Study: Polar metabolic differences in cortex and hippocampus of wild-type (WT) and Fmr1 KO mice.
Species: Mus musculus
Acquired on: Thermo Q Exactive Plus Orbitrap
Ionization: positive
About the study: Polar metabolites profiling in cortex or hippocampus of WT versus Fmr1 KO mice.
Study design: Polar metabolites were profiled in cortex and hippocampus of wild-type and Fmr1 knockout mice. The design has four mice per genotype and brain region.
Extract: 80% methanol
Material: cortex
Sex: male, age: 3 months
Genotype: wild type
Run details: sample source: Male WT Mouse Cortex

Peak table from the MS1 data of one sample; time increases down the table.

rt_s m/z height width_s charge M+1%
691 924.412 1.9e5 9 - -
691 764.826 1.8e5 16 - -
693 792.714 6.7e5 12 - -
693 765.205 6.4e5 12 - -
693 792.570 6.4e5 12 - -
693 715.902 5.9e5 14 - -
693 822.071 5.8e5 10 - -
693 821.960 5.7e5 10 - -
693 672.819 5.4e5 4 - -
693 964.734 4.9e5 9 - -
693 716.160 4.5e5 17 - -
693 853.420 3.9e5 7 - -
693 765.135 3.9e5 9 - -
693 887.674 3.7e5 10 - -
693 739.231 3.3e5 13 - -
693 924.495 3.2e5 16 - -
693 887.717 3.2e5 13 - -
693 822.109 3.0e5 10 - -
693 739.298 2.9e5 14 3 88
693 693.282 2.8e5 13 - -
693 693.875 2.7e5 14 - -
693 887.398 1.7e5 14 - -
693 276.155 1.7e5 13 - -
693 791.995 1.5e5 10 - -
694 672.727 7.3e5 9 - -
694 739.966 7.1e5 13 - -
694 716.128 7.0e5 13 - -
694 672.667 6.5e5 10 - -
694 792.784 6.3e5 10 - -
694 792.605 6.3e5 13 - -
694 765.343 6.3e5 10 - -
694 765.481 6.0e5 12 - -
694 964.865 5.6e5 13 - -
694 792.533 5.6e5 9 - -
694 821.811 5.3e5 14 - -
694 924.579 4.6e5 9 - -
694 792.640 4.6e5 19 - -
694 652.942 4.6e5 13 - -
694 693.813 4.4e5 10 - -
694 853.767 3.7e5 12 - -
694 821.886 3.5e5 16 3 95
694 964.689 3.4e5 19 - -
694 853.381 3.3e5 9 - -
694 887.557 3.2e5 19 - -
694 792.427 3.2e5 10 2 72
694 792.890 2.6e5 9 - -
694 792.822 2.2e5 7 - -
694 887.758 2.1e5 16 - -
694 766.864 1.6e5 9 - -
696 739.732 7.1e5 10 - -
696 765.446 6.9e5 13 - -
696 672.697 5.6e5 20 - -
696 693.529 4.9e5 9 - -
696 652.882 4.5e5 12 - -
696 821.999 4.5e5 20 - -
696 742.631 4.0e5 14 - -
696 853.458 3.8e5 14 - -
696 652.824 3.6e5 10 - -
696 715.486 3.2e5 14 - -
696 739.665 3.1e5 20 - -
696 742.329 3.0e5 13 - -
696 696.218 2.7e5 12 - -
696 693.468 2.5e5 17 - -
696 964.996 1.6e5 13 - -
697 718.611 5.2e5 12 - -
697 672.575 3.9e5 19 3 83
697 742.464 3.6e5 13 - -
697 716.257 3.4e5 17 - -
697 672.544 3.2e5 22 - -
697 715.804 3.0e5 15 - -
697 742.564 2.9e5 15 - -
697 672.757 2.9e5 6 - -
697 795.497 2.8e5 12 - -
697 652.852 2.4e5 14 - -
697 715.354 2.0e5 9 - -
699 739.699 7.0e5 14 - -
699 739.933 6.7e5 17 - -
699 792.677 4.3e5 19 - -
699 742.531 3.9e5 16 - -
699 696.186 3.5e5 16 - -
699 742.430 3.5e5 12 - -
699 672.851 3.0e5 13 - -
699 115.087 2.4e5 25 - -
699 740.098 2.3e5 12 - -
699 964.599 2.3e5 10 - -
699 718.708 2.2e5 12 - -
699 696.124 2.2e5 19 - -
699 824.996 2.0e5 10 - -
699 718.482 1.8e5 17 - -
700 672.636 6.9e5 12 - -
700 424.102 5.6e5 17 - -
700 795.460 4.6e5 12 - -
700 716.193 3.6e5 14 - -
700 768.170 3.6e5 7 - -
700 887.515 3.3e5 16 - -
700 932.719 3.2e5 4 - -
700 675.150 3.0e5 13 - -
700 696.311 2.8e5 12 - -
700 740.131 2.7e5 13 - -
700 795.355 1.9e5 9 - -
701 824.923 2.8e5 7 - -
701 932.772 2.7e5 33 - -
701 718.644 2.6e5 12 - -
703 742.499 5.0e5 17 - -
703 322.993 4.0e5 19 - -
703 362.985 3.5e5 19 - -
703 853.537 3.3e5 17 - -
703 718.578 3.1e5 19 - -
703 768.033 2.6e5 17 - -
703 934.940 1.9e5 20 - -
704 795.424 2.0e5 19 - -
704 932.552 1.9e5 15 - -
704 466.113 1.7e5 12 - -
704 696.030 1.4e5 12 - -
707 884.683 5.9e5 10 - -
707 340.019 3.5e5 15 - -
707 406.145 2.5e5 19 - -
707 989.701 1.8e5 10 - -
707 344.974 1.3e5 13 - -
709 934.164 3.2e5 12 - -
709 989.936 2.1e5 7 - -
709 340.063 2.0e5 25 - -
709 935.106 1.5e5 10 - -
709 990.054 1.5e5 15 - -
709 884.998 1.3e5 15 - -
710 144.982 5.3e5 6 - -
710 162.132 4.3e5 23 - -
710 189.135 1.6e5 22 - -
710 148.060 1.4e5 52 - -
710 693.499 1.4e5 12 - -
710 742.600 8.4e4 15 - -
712 934.218 1.7e5 26 - -
712 987.760 1.4e5 19 - -
712 306.075 1.4e5 16 - -
712 205.118 1.0e5 16 - -
712 864.188 9.9e4 10 - -
715 934.831 1.9e5 12 - -
715 739.697 1.5e5 12 - -
715 989.229 9.2e4 9 - -
716 987.586 1.4e5 22 - -
716 310.087 9.3e4 32 - -
717 840.698 1.3e5 20 - -
717 739.731 9.7e4 16 - -
717 98.097 8.6e4 23 - -
717 739.667 8.3e4 13 - -
719 693.812 1.6e5 7 - -
719 405.009 1.4e5 22 - -
719 987.700 1.3e5 22 - -
719 116.107 7.1e4 10 - -
720 932.887 2.2e5 12 - -
720 545.966 1.7e5 20 - -
722 171.100 6.8e4 13 - -
723 250.038 2.2e5 20 - -
723 152.057 1.7e5 44 - -
723 179.048 7.9e4 19 - -
723 286.958 7.2e4 12 - -
725 215.154 7.1e5 6 - -
725 987.642 1.9e5 25 - -
725 279.093 1.4e5 28 - -
725 152.071 6.6e4 9 - -
726 132.089 7.8e4 20 - -
726 176.961 7.1e4 13 - -
729 672.636 2.0e5 18 - -
729 829.703 1.9e5 9 - -
729 884.419 1.9e5 38 - -
731 114.128 5.9e4 13 - -
732 988.230 1.1e5 18 - -
732 693.127 6.8e4 15 - -
734 932.663 1.2e5 12 - -
734 172.116 7.3e4 15 - -
735 739.864 2.0e5 12 - -
735 203.150 8.3e4 12 - -
736 325.160 2.6e5 17 - -
736 142.948 1.5e5 41 - -
736 205.086 7.4e4 16 - -
738 330.073 2.4e5 87 - -
738 840.499 1.9e5 19 - -
738 157.170 1.7e5 89 - -
738 932.941 1.6e5 12 - -
738 128.954 1.1e5 23 - -
738 154.086 8.0e4 42 - -
738 183.186 7.7e4 15 - -
739 137.060 2.0e5 80 - -
739 883.580 9.4e4 12 - -
739 89.060 7.6e4 29 - -
741 934.053 3.9e5 9 1 23
741 884.997 1.3e5 15 - -
745 840.448 1.8e5 20 - -
745 987.935 9.9e4 20 - -
745 280.162 9.8e4 68 - -
745 171.100 6.7e4 13 - -
747 190.107 9.8e4 68 - -
748 883.734 1.7e5 12 - -
748 840.297 1.6e5 23 - -
748 821.997 7.5e4 10 - -
750 989.113 1.5e5 32 - -
750 116.107 7.3e4 19 - -
751 219.190 7.5e4 17 - -
752 232.165 6.4e5 19 - -
752 100.076 1.2e5 68 - -
752 417.377 1.0e5 55 - -
752 800.621 9.6e4 16 - -
752 209.075 6.7e4 9 - -
754 148.110 1.9e5 19 - -
754 200.139 1.1e5 16 - -
755 92.037 1.7e5 181 - -
755 932.826 1.4e5 12 - -
755 130.091 1.1e5 19 - -
755 95.061 1.1e5 57 - -
755 101.108 9.2e4 17 - -
757 218.186 7.2e5 35 - -
757 358.200 5.3e5 22 - -
757 367.134 2.3e5 20 - -
757 840.551 1.9e5 26 - -
757 932.774 1.8e5 38 - -
757 112.076 1.6e5 25 - -
757 360.032 1.5e5 17 - -
757 284.961 8.5e4 54 - -
758 933.552 4.4e5 12 - -
758 840.598 2.1e5 17 - -
758 989.994 1.3e5 7 - -
758 210.108 1.2e5 28 - -
758 276.071 1.1e5 15 - -
758 144.138 7.3e4 10 - -
760 85.085 4.8e5 22 - -
760 884.734 4.5e5 9 - -
760 304.066 2.9e5 19 - -
760 693.717 2.0e5 17 - -
760 840.252 1.2e5 15 - -
760 366.040 1.2e5 17 - -
760 194.045 9.7e4 10 - -
760 111.044 8.5e4 51 - -
760 96.045 7.9e4 16 - -
761 934.164 2.6e5 17 - -
761 739.830 1.7e5 7 - -
761 286.055 1.2e5 13 - -
761 124.087 9.5e4 19 - -
761 205.086 8.0e4 20 - -
763 191.077 3.9e5 29 - -
763 269.211 9.6e4 67 - -
763 171.138 9.0e4 49 - -
763 286.958 7.5e4 36 - -
764 86.097 3.6e5 12 - -
764 255.097 2.4e5 38 - -
764 146.980 2.2e5 17 - -
764 94.066 1.5e5 22 - -
764 739.861 1.5e5 9 - -
764 174.124 1.4e5 17 - -
764 147.168 1.3e5 28 - -
764 141.139 1.2e5 16 - -
764 987.758 1.0e5 9 - -
764 117.102 9.6e4 23 - -
764 116.107 8.2e4 15 - -
765 883.889 2.2e5 12 - -
765 250.051 1.6e5 48 - -
765 739.897 1.5e5 10 - -
765 987.878 1.3e5 28 - -
765 324.217 8.6e4 45 - -
767 840.449 1.6e5 10 - -
767 101.060 8.6e4 65 - -
768 934.053 3.6e5 10 - -
768 933.108 1.3e5 22 - -
768 932.941 1.1e5 13 - -
770 171.100 6.9e4 6 - -
773 989.054 2.2e5 13 - -
773 987.583 1.5e5 20 - -
776 840.399 1.6e5 23 - -
779 220.925 1.0e5 15 - -
784 932.996 1.1e5 25 - -
786 884.577 5.7e5 6 - -
787 933.830 5.5e5 29 - -
789 988.820 4.9e5 26 - -
789 144.982 4.3e5 10 - -
789 934.109 2.9e5 6 - -
789 935.162 1.5e5 12 - -
789 94.066 9.8e4 80 - -
790 738.071 1.7e5 9 - -
790 692.069 1.3e5 14 - -
790 175.131 9.4e4 30 - -
792 197.101 5.8e5 23 - -
792 219.109 5.7e5 23 - -
793 177.123 2.5e5 26 - -
793 884.893 2.5e5 12 - -
793 840.546 1.5e5 17 - -
795 116.071 7.1e5 32 - -
795 933.997 3.6e5 13 - -
795 884.418 3.0e5 14 - -
795 988.997 2.5e5 28 - -
795 933.440 1.7e5 45 - -
796 386.206 4.1e5 20 - -
796 884.946 2.8e5 10 - -
796 219.083 1.9e5 23 - -
796 175.129 1.7e5 22 - -
796 840.647 1.6e5 9 - -
796 175.096 1.3e5 16 - -
796 112.087 1.2e5 35 - -
796 691.944 1.0e5 22 - -
797 737.801 2.0e5 15 - -
797 932.828 1.3e5 16 - -
797 179.090 1.1e5 14 - -
799 175.143 1.7e5 14 - -
799 122.076 1.6e5 25 - -
799 157.108 1.5e5 26 - -
799 737.870 1.2e5 19 - -
799 932.887 1.1e5 13 - -
800 840.599 1.6e5 20 - -
800 114.103 1.2e5 17 - -
800 252.163 6.8e4 16 - -
802 987.641 1.6e5 19 - -
802 884.472 1.4e5 20 - -
802 883.843 1.2e5 14 - -
803 934.997 1.3e5 12 - -
803 840.448 1.2e5 10 - -
803 80.050 5.8e4 44 - -
805 260.171 2.4e5 29 - -
805 756.948 7.5e4 10 - -
805 142.086 5.3e4 9 - -
806 840.398 1.6e5 28 - -
806 840.697 1.0e5 13 - -
806 691.817 1.0e5 7 - -
808 160.076 4.0e5 84 - -
808 932.772 1.6e5 31 - -
808 739.866 9.3e4 10 - -
808 203.007 7.6e4 112 - -
808 136.084 5.9e4 23 - -
810 286.237 5.0e4 29 - -
813 884.472 1.9e5 9 - -
813 840.601 1.1e5 7 - -
813 709.826 8.6e4 19 - -
813 188.130 5.0e4 12 - -
815 884.734 3.2e5 26 - -
815 988.288 1.7e5 9 - -
815 668.132 1.1e5 16 - -
815 885.051 9.9e4 10 - -
815 709.764 5.9e4 9 - -
815 214.099 5.8e4 44 - -
816 932.659 7.1e4 13 - -
818 884.999 1.6e5 16 - -
818 149.060 5.0e4 18 - -
818 118.091 4.7e4 25 - -
819 309.094 9.4e4 82 - -
821 884.524 2.7e5 10 - -
821 840.649 1.4e5 13 - -
822 932.940 1.2e5 32 2 94
824 932.550 9.2e4 7 3 122
824 144.102 4.7e4 12 - -
827 884.893 2.1e5 25 - -
827 886.894 7.9e4 12 - -
828 146.081 6.0e4 22 - -
828 241.180 4.8e4 18 - -
829 215.154 6.6e5 6 - -
829 934.164 1.6e5 34 - -
829 987.524 1.0e5 18 - -
829 143.118 9.3e4 26 - -
829 159.100 7.6e4 35 - -
829 114.055 5.9e4 15 - -
829 124.041 4.9e4 13 - -
831 840.347 1.0e5 16 - -
831 840.398 9.5e4 19 - -
831 83.050 5.9e4 25 - -
832 933.552 2.7e5 16 - -
835 884.735 3.4e5 7 - -
835 840.700 9.7e4 22 - -
835 668.073 6.8e4 23 - -
835 256.263 5.8e4 23 - -
837 934.109 2.0e5 9 - -
837 840.499 1.5e5 19 - -
837 120.081 4.7e4 15 - -
837 230.125 4.6e4 12 - -
838 884.419 1.0e5 9 - -
838 176.961 6.1e4 28 - -
838 142.086 6.1e4 18 - -
841 870.009 1.6e5 23 - -
841 716.831 1.2e5 12 - -
841 812.341 1.2e5 34 - -
841 840.602 1.2e5 9 - -
841 760.193 1.1e5 7 - -
841 987.818 1.1e5 25 - -
841 810.807 1.1e5 7 - -
841 760.068 1.1e5 7 - -
841 870.078 1.0e5 15 - -
843 761.383 4.6e5 16 1 36
843 716.361 1.3e5 13 - -
843 871.153 7.0e4 16 - -
843 870.153 7.0e4 7 - -
843 212.085 4.9e4 32 - -
844 761.134 4.0e5 19 2 56
844 811.875 3.4e5 15 - -
844 811.808 2.7e5 10 3 79
844 811.742 2.6e5 6 - -
844 716.479 2.0e5 13 - -
844 813.077 1.7e5 7 - -
844 762.572 1.5e5 13 - -
844 676.786 1.2e5 23 - -
844 810.941 9.0e4 13 - -
844 871.223 7.8e4 18 - -
844 933.441 5.8e4 10 - -
844 84.012 4.3e4 16 - -
846 761.258 5.1e5 18 1 20
846 761.447 3.8e5 16 1 27
